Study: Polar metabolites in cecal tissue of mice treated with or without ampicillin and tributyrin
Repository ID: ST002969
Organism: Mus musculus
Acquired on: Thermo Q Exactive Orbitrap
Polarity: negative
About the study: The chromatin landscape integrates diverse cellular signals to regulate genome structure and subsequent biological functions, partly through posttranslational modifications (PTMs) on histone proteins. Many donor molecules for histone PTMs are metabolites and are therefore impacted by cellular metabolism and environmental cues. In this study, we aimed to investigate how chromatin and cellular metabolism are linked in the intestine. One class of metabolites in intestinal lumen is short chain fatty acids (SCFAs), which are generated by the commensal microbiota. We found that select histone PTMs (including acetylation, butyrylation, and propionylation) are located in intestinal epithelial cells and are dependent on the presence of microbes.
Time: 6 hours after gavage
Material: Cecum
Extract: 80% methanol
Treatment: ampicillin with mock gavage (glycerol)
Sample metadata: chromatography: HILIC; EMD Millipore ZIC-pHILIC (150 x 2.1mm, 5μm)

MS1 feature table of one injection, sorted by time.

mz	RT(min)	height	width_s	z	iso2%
61.009	17.93	4.8e4	14	-	-
77.004	17.93	4.0e4	16	-	-
100.988	17.93	4.0e4	6	-	-
546.076	17.93	7.4e4	18	2	-
554.063	17.93	5.4e4	16	2	-
165.040	17.96	2.9e5	35	1	-
271.057	17.96	1.9e5	14	1	-
136.007	17.96	4.7e4	17	-	-
125.900	17.96	3.7e4	10	-	-
643.118	17.97	4.9e4	16	1	16
146.046	17.99	2.6e5	16	1	-
124.007	17.99	5.8e4	23	-	-
230.997	17.99	5.1e4	19	-	-
159.979	17.99	4.1e4	94	-	-
217.980	17.99	3.6e4	17	-	-
247.057	18.02	1.1e5	17	-	-
190.036	18.02	8.9e4	14	-	-
130.984	18.02	5.3e4	79	-	-
205.035	18.02	5.1e4	21	-	-
60.977	18.02	4.4e4	36	-	-
246.992	18.06	2.6e5	21	-	-
229.047	18.06	1.0e5	14	1	-
185.007	18.06	3.7e4	29	-	-
259.013	18.09	3.7e5	15	1	6
111.009	18.09	1.4e5	8	-	-
338.067	18.09	8.5e4	13	1	-
168.981	18.12	2.8e5	17	1	5
189.041	18.12	5.0e4	19	-	-
61.008	18.12	4.2e4	13	-	-
497.115	18.13	1.3e5	23	1	6
731.106	18.13	9.7e4	11	1	-
753.085	18.13	4.2e4	9	1	-
166.975	18.15	2.7e5	13	-	-
236.023	18.15	2.6e5	13	-	-
106.041	18.15	1.7e5	6	-	-
107.036	18.15	5.5e4	8	-	-
153.001	18.15	4.3e4	31	-	-
588.075	18.16	1.7e5	17	1	6
709.122	18.16	1.2e5	13	1	-
769.060	18.16	1.1e5	11	1	21
